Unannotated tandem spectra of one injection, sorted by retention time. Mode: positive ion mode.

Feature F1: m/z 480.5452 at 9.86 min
    [480.549,999]
    [478.277,240]
    [477.320,222]
    [463.211,217]
    [442.292,199]
    [441.305,199]
    [413.773,213]
    [335.258,199]
    [240.266,208]
    [209.034,171]
    [183.065,208]
    [156.178,190]
    [156.138,176]
    [115.108,199]

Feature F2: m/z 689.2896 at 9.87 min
    [689.295,999]
    [673.360,113]
    [621.305,91]
    [616.275,91]
    [615.263,248]
    [589.272,117]
    [588.266,252]
    [587.263,234]
    [565.299,135]
    [558.835,97]
    [533.280,109]
    [391.212,93]
    [216.920,99]
    [207.071,91]

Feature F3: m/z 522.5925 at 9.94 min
    [522.598,999]
    [520.586,15]
    [519.196,10]
    [473.419,11]
    [396.663,10]
    [388.855,11]
    [320.867,11]
    [317.998,11]
    [292.240,10]
    [271.314,14]
    [270.311,33]
    [253.875,10]
    [250.882,11]
    [184.886,12]

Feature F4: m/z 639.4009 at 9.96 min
    [639.407,999]
    [637.376,136]
    [637.299,459]
    [636.844,90]
    [569.304,86]
    [564.267,175]
    [513.236,88]
    [504.378,85]
    [476.201,98]
    [437.156,98]
    [287.145,86]
    [259.164,88]
    [257.099,83]
    [236.061,85]

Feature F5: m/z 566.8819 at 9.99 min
    [564.713,564]
    [564.396,694]
    [547.326,527]
    [464.515,490]
    [435.285,490]
    [430.913,768]
    [384.853,472]
    [362.927,934]
    [294.939,934]
    [226.953,999]
    [215.144,453]
    [177.115,481]
    [165.097,564]
    [158.965,796]

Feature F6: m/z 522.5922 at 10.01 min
    [522.596,999]
    [520.581,12]
    [520.320,14]
    [512.830,11]
    [504.320,11]
    [503.444,11]
    [503.293,9]
    [456.183,9]
    [357.232,10]
    [320.868,13]
    [270.311,15]
    [270.277,9]
    [240.133,9]
    [131.980,10]

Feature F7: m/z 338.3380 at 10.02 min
    [338.342,999]
    [321.319,181]
    [304.297,74]
    [298.262,94]
    [282.279,80]
    [280.149,94]
    [254.260,74]
    [248.241,89]
    [209.190,80]
    [199.188,85]
    [156.143,80]
    [135.115,75]
    [133.089,100]
    [93.070,75]

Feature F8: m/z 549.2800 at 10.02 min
    [549.286,999]
    [547.267,46]
    [522.305,55]
    [521.289,103]
    [520.245,56]
    [462.242,46]
    [461.232,85]
    [448.217,63]
    [447.217,81]
    [436.254,59]
    [435.254,154]
    [434.244,61]
    [433.196,73]
    [413.267,42]

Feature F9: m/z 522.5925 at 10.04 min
    [522.596,999]
    [504.342,28]
    [486.288,23]
    [480.460,22]
    [456.851,24]
    [388.852,42]
    [342.774,22]
    [320.860,37]
    [281.253,25]
    [271.312,23]
    [270.311,62]
    [270.274,28]
    [252.877,32]
    [251.169,25]

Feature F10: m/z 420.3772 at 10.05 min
    [420.381,999]
    [417.242,55]
    [384.696,49]
    [376.299,50]
    [363.158,47]
    [354.210,52]
    [353.272,62]
    [334.111,58]
    [315.190,61]
    [264.145,52]
    [239.144,52]
    [216.914,58]
    [150.034,63]
    [149.027,118]

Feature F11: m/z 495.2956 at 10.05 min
    [495.299,999]
    [493.387,40]
    [492.565,35]
    [492.298,36]
    [479.274,30]
    [457.715,30]
    [413.276,31]
    [369.336,30]
    [362.957,31]
    [360.323,43]
    [226.951,167]
    [216.928,32]
    [189.100,35]
    [158.963,30]

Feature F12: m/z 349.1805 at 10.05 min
    [349.184,999]
    [347.284,85]
    [332.255,68]
    [219.881,156]
    [213.870,85]
    [213.195,77]

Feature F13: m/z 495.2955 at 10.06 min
    [495.300,999]
    [492.570,69]
    [492.300,85]
    [447.253,58]
    [415.274,68]
    [395.166,64]
    [361.343,77]
    [319.024,66]
    [288.933,98]
    [226.953,368]
    [158.964,82]
    [157.087,61]
    [157.044,66]
    [80.959,60]

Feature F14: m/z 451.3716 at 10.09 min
    [451.376,999]
    [449.289,165]
    [449.206,159]
    [419.750,93]
    [419.244,107]
    [414.267,161]
    [413.265,426]
    [391.979,103]
    [369.175,91]
    [353.019,87]
    [314.197,97]
    [259.113,91]
    [189.010,93]
    [150.041,95]

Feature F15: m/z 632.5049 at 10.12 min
    [632.508,999]
    [614.492,202]
    [596.483,202]
    [537.238,177]
    [362.925,224]
    [346.263,322]
    [312.228,129]
    [311.223,526]
    [310.239,282]
    [292.226,174]
    [265.233,137]
    [240.232,120]
    [226.951,256]
    [158.966,127]

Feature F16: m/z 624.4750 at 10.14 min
    [624.481,999]
    [622.755,23]
    [622.491,26]
    [621.383,29]
    [606.683,20]
    [606.487,40]
    [599.893,25]
    [595.907,20]
    [527.304,22]
    [427.303,20]
    [366.222,22]
    [326.911,24]
    [283.319,23]
    [226.952,21]

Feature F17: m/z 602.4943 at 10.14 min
    [602.498,999]
    [585.491,215]
    [584.488,197]
    [566.475,173]
    [556.029,93]
    [348.272,126]
    [330.266,114]
    [312.256,183]
    [295.228,141]
    [294.240,258]
    [272.255,159]
    [235.207,111]
    [226.957,123]
    [217.198,93]

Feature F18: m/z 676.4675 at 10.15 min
    [676.470,999]
    [674.559,103]
    [674.497,145]
    [576.468,133]
    [524.811,107]
    [404.913,153]
    [375.219,129]
    [373.260,133]
    [372.252,398]
    [331.241,105]
    [330.241,176]
    [226.952,159]
    [158.966,109]
    [121.097,107]

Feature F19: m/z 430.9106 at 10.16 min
    [429.321,135]
    [429.169,132]
    [428.293,132]
    [415.254,110]
    [397.758,76]
    [397.238,129]
    [228.960,117]
    [227.955,113]
    [226.951,999]
    [226.770,64]
    [158.964,117]
    [157.082,70]
    [132.990,68]
    [125.018,66]

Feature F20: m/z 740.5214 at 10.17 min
    [740.524,999]
    [737.497,114]
    [714.832,85]
    [584.386,80]
    [565.493,147]
    [564.494,370]
    [362.957,95]
    [358.239,147]
    [332.818,80]
    [265.968,131]
    [226.953,204]
    [199.017,85]
    [158.965,83]
    [90.975,87]

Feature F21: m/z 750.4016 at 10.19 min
    [748.432,48]
    [747.833,53]
    [746.831,81]
    [712.387,166]
    [711.379,530]
    [710.377,516]
    [709.379,999]
    [693.345,106]
    [653.321,46]
    [627.561,50]
    [611.196,50]
    [608.481,53]
    [364.145,51]
    [83.941,50]

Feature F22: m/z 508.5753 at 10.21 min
    [508.580,999]
    [506.528,107]
    [505.333,88]
    [470.820,90]
    [453.786,114]
    [439.151,90]
    [437.237,143]
    [426.140,107]
    [416.731,95]
    [371.171,99]
    [243.939,101]
    [239.995,86]
    [173.096,124]
    [172.066,93]

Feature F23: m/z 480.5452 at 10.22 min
    [480.550,999]
    [478.783,111]
    [478.292,247]
    [475.830,169]
    [446.282,139]
    [437.309,119]
    [427.406,130]
    [427.365,114]
    [417.946,122]
    [415.857,117]
    [413.333,114]
    [355.230,158]
    [228.268,119]
    [226.963,119]

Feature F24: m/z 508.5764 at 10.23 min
    [508.584,999]
    [506.359,93]
    [492.556,106]
    [443.185,93]
    [439.255,102]
    [436.406,102]
    [399.284,93]
    [362.928,93]
    [306.895,247]
    [284.332,96]
    [271.329,93]
    [226.953,93]
    [184.897,98]
    [158.966,100]

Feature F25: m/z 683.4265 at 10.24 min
    [683.434,999]
    [681.366,106]
    [614.338,152]
    [613.340,96]
    [557.307,100]
    [547.852,116]
    [489.824,96]
    [432.395,114]
    [379.906,96]
    [322.311,100]
    [260.904,137]
    [226.952,139]
    [202.117,100]
    [105.052,100]

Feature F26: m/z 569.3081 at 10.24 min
    [569.312,999]
    [567.404,234]
    [534.370,126]
    [430.916,243]
    [421.220,117]
    [404.931,124]
    [373.317,110]
    [362.928,319]
    [311.361,99]
    [296.947,105]
    [294.948,160]
    [284.304,121]
    [226.953,662]
    [158.965,250]

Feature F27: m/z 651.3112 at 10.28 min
    [651.318,999]
    [649.458,72]
    [648.925,67]
    [648.460,77]
    [592.821,62]
    [579.288,116]
    [578.291,147]
    [577.284,87]
    [561.282,70]
    [478.218,59]
    [477.227,52]
    [421.273,51]
    [362.927,52]
    [226.950,85]

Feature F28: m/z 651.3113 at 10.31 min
    [651.318,999]
    [649.443,40]
    [580.295,34]
    [579.291,73]
    [578.290,194]
    [577.284,36]
    [564.272,77]
    [561.281,28]
    [551.259,30]
    [477.230,34]
    [476.219,35]
    [435.219,29]
    [362.918,27]
    [226.954,41]

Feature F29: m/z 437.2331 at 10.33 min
    [437.236,999]
    [435.216,43]
    [400.071,44]
    [388.851,61]
    [388.029,48]
    [384.197,43]
    [322.889,48]
    [321.864,42]
    [320.864,58]
    [252.287,41]
    [223.125,41]
    [199.095,43]
    [184.889,70]
    [167.079,42]

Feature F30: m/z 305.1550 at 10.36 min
    [305.156,999]
    [303.098,76]
    [289.236,51]
    [265.155,87]
    [238.903,67]
    [131.012,62]

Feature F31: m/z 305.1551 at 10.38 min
    [305.157,999]
    [303.180,59]
    [303.139,124]
    [303.107,72]
    [258.102,53]
    [150.029,75]
    [111.118,53]

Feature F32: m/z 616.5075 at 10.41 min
    [616.517,999]
    [614.336,145]
    [613.344,372]
    [600.535,116]
    [599.505,258]
    [598.497,163]
    [530.238,106]
    [491.212,161]
    [312.250,165]
    [294.246,157]
    [277.222,136]
    [269.284,108]
    [229.240,108]
    [226.947,142]

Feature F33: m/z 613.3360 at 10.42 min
    [613.345,999]
    [611.426,557]
    [611.192,371]
    [610.195,632]
    [598.504,810]
    [580.486,478]
    [496.155,546]
    [495.158,257]
    [330.260,275]
    [312.254,578]
    [294.243,542]
    [286.270,264]
    [123.116,218]
    [105.077,228]

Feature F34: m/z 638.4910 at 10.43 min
    [638.497,999]
    [636.930,10]
    [635.463,10]
    [635.422,11]
    [620.488,17]
    [569.309,23]
    [498.914,11]
    [430.920,38]
    [362.925,22]
    [337.229,11]
    [283.261,11]
    [266.265,10]
    [226.952,21]
    [158.962,13]

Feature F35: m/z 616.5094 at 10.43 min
    [616.516,999]
    [614.344,257]
    [613.410,93]
    [613.336,310]
    [599.500,151]
    [598.503,224]
    [529.229,140]
    [370.295,150]
    [313.257,119]
    [312.253,110]
    [294.243,397]
    [286.275,198]
    [132.062,121]
    [114.052,99]

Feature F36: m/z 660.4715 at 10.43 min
    [660.476,999]
    [658.584,138]
    [658.364,162]
    [657.363,280]
    [481.792,106]
    [456.828,109]
    [428.963,118]
    [374.228,364]
    [360.215,127]
    [359.217,191]
    [332.224,126]
    [331.224,284]
    [252.879,106]
    [184.892,104]

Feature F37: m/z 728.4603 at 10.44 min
    [728.461,999]
    [661.471,224]
    [660.476,359]
    [641.348,224]
    [592.810,274]
    [571.391,188]
    [385.966,178]
    [335.218,199]
    [331.222,192]
    [252.876,199]
    [213.021,206]
    [199.095,185]
    [178.107,174]
    [112.016,224]

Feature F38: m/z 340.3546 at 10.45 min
    [340.358,999]
    [338.345,147]
    [321.068,79]
    [288.157,60]
    [250.107,57]
    [234.894,74]
    [185.890,61]
    [182.995,61]
    [135.005,70]
    [133.093,66]

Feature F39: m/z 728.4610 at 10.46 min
    [728.462,999]
    [701.469,211]
    [685.958,165]
    [661.469,356]
    [659.375,257]
    [592.811,198]
    [469.879,165]
    [456.836,188]
    [407.249,171]
    [331.227,396]
    [226.950,181]
    [189.070,152]
    [188.092,152]
    [158.973,191]

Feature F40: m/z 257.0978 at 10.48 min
    [257.100,999]
    [255.120,83]
    [241.167,63]
    [215.939,51]
    [212.121,55]
    [198.125,66]
    [189.160,57]
    [189.089,53]
    [165.160,56]
    [132.016,45]
    [120.988,61]
    [110.112,56]

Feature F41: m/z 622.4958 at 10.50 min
    [622.498,999]
    [620.911,101]
    [620.419,100]
    [620.379,66]
    [619.415,141]
    [618.921,61]
    [562.307,62]
    [555.785,60]
    [517.071,67]
    [441.299,62]
    [420.786,94]
    [340.355,67]
    [305.203,69]
    [294.943,73]

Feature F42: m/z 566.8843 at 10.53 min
    [565.330,225]
    [564.593,155]
    [564.387,172]
    [564.351,141]
    [431.919,132]
    [430.914,703]
    [364.929,130]
    [362.924,888]
    [339.128,122]
    [294.936,166]
    [237.186,132]
    [227.961,164]
    [226.950,999]
    [158.965,363]

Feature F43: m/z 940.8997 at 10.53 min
    [908.304,61]
    [869.358,69]
    [641.695,61]
    [525.286,76]
    [524.601,64]
    [523.597,461]
    [522.595,999]
    [480.538,64]
    [476.185,65]
    [464.514,59]
    [457.851,80]
    [430.917,76]
    [379.918,61]
    [226.952,202]

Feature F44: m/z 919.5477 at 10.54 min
    [919.558,720]
    [917.562,621]
    [916.528,364]
    [850.803,371]
    [732.844,385]
    [677.985,414]
    [534.268,421]
    [430.916,999]
    [320.865,435]
    [296.292,400]
    [285.074,357]
    [270.988,392]
    [226.951,806]
    [162.996,364]

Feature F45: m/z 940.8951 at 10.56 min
    [937.135,58]
    [729.330,58]
    [702.855,110]
    [668.498,119]
    [634.887,90]
    [566.889,77]
    [524.606,82]
    [523.601,296]
    [522.596,999]
    [362.927,190]
    [337.112,67]
    [265.963,128]
    [226.948,181]
    [200.953,80]

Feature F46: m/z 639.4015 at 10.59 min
    [639.410,999]
    [636.525,171]
    [606.850,78]
    [599.367,72]
    [570.320,128]
    [569.332,99]
    [341.317,66]
    [295.953,66]
    [283.270,73]
    [226.949,111]
    [216.914,66]
    [129.988,64]
    [125.022,62]
    [106.954,77]

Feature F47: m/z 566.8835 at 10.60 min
    [564.612,397]
    [519.282,289]
    [498.905,433]
    [464.519,385]
    [459.181,319]
    [430.914,590]
    [374.110,379]
    [362.930,999]
    [294.943,397]
    [231.091,301]
    [226.953,777]
    [198.996,307]
    [183.068,349]
    [158.964,987]

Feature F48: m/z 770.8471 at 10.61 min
    [769.094,201]
    [702.868,201]
    [636.503,296]
    [634.879,296]
    [566.888,266]
    [561.365,232]
    [526.349,224]
    [498.902,539]
    [430.916,513]
    [362.925,376]
    [233.177,216]
    [226.954,999]
    [158.963,543]
    [129.990,220]

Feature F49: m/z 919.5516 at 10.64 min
    [919.554,331]
    [914.030,360]
    [899.592,297]
    [829.660,274]
    [789.988,514]
    [714.826,291]
    [707.476,297]
    [578.287,445]
    [520.248,354]
    [495.562,365]
    [442.305,462]
    [226.949,999]
    [219.103,268]
    [158.963,474]

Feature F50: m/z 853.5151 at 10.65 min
    [853.522,999]
    [597.283,216]
    [553.292,553]
    [515.237,104]
    [514.239,397]
    [473.939,106]
    [441.295,258]
    [434.906,106]
    [385.253,135]
    [362.929,135]
    [355.243,230]
    [310.927,114]
    [265.966,99]
    [226.952,194]

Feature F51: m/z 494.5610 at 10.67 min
    [494.565,999]
    [492.302,48]
    [491.309,26]
    [468.301,24]
    [463.283,24]
    [455.329,16]
    [437.255,16]
    [427.277,26]
    [362.932,16]
    [332.302,18]
    [270.311,24]
    [226.952,107]
    [167.082,16]
    [158.963,30]

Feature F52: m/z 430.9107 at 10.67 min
    [429.321,260]
    [429.136,90]
    [428.311,111]
    [416.255,167]
    [415.259,111]
    [362.927,90]
    [245.065,102]
    [235.114,99]
    [228.951,93]
    [227.957,115]
    [226.952,999]
    [217.938,111]
    [158.964,294]
    [139.069,88]

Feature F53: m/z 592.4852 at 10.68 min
    [592.491,999]
    [590.431,70]
    [590.403,61]
    [589.451,100]
    [589.397,53]
    [589.361,48]
    [554.903,45]
    [525.286,157]
    [501.263,44]
    [231.082,44]
    [184.884,63]
    [173.079,114]
    [142.080,47]
    [119.084,49]

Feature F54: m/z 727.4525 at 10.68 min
    [727.459,999]
    [725.424,168]
    [658.369,91]
    [592.809,120]
    [556.550,81]
    [424.342,88]
    [417.022,93]
    [373.136,82]
    [349.167,136]
    [260.897,86]
    [226.952,124]
    [212.037,91]
    [133.091,79]
    [119.049,81]

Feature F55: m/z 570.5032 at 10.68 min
    [570.510,999]
    [567.620,181]
    [553.501,142]
    [552.502,389]
    [534.488,284]
    [362.928,345]
    [350.180,130]
    [332.274,213]
    [314.272,225]
    [297.263,145]
    [296.257,610]
    [278.253,458]
    [226.954,181]
    [158.966,184]

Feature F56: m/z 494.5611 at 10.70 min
    [494.565,999]
    [492.552,16]
    [492.518,18]
    [492.298,39]
    [491.292,22]
    [491.196,18]
    [463.252,15]
    [454.819,15]
    [427.297,15]
    [362.923,18]
    [294.942,17]
    [288.920,15]
    [226.953,105]
    [158.961,41]

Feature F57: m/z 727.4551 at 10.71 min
    [727.457,999]
    [725.625,117]
    [724.515,165]
    [685.424,111]
    [608.875,113]
    [524.810,117]
    [522.834,106]
    [496.754,111]
    [456.829,111]
    [441.296,169]
    [402.000,113]
    [388.861,148]
    [295.203,113]
    [184.891,106]

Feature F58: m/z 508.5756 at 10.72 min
    [508.577,999]
    [506.543,89]
    [493.384,91]
    [475.803,87]
    [460.217,78]
    [442.296,226]
    [441.294,370]
    [438.233,112]
    [421.207,92]
    [417.750,76]
    [381.190,80]
    [270.316,91]
    [226.956,92]
    [219.023,82]

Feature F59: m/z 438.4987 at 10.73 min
    [438.501,999]
    [436.974,73]
    [436.306,51]
    [436.212,64]
    [406.225,51]
    [379.200,47]
    [366.191,47]
    [325.825,51]
    [301.173,83]
    [300.958,48]
    [214.255,56]
    [166.018,59]
    [155.070,52]
    [151.079,57]

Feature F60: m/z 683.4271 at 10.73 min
    [683.435,999]
    [680.516,76]
    [679.525,90]
    [617.238,82]
    [613.344,84]
    [599.395,76]
    [481.879,81]
    [409.763,75]
    [362.920,92]
    [343.176,82]
    [277.185,78]
    [250.141,79]
    [229.068,81]
    [226.951,140]

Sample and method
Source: Cyanobacteria
Instrument: maXis
Study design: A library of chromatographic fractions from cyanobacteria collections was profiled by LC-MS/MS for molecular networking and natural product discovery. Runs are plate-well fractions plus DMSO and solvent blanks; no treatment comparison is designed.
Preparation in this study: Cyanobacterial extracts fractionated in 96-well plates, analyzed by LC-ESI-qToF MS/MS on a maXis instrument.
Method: LC-ESI-qToF MS/MS, maXis
Dataset: Cyanobacteria
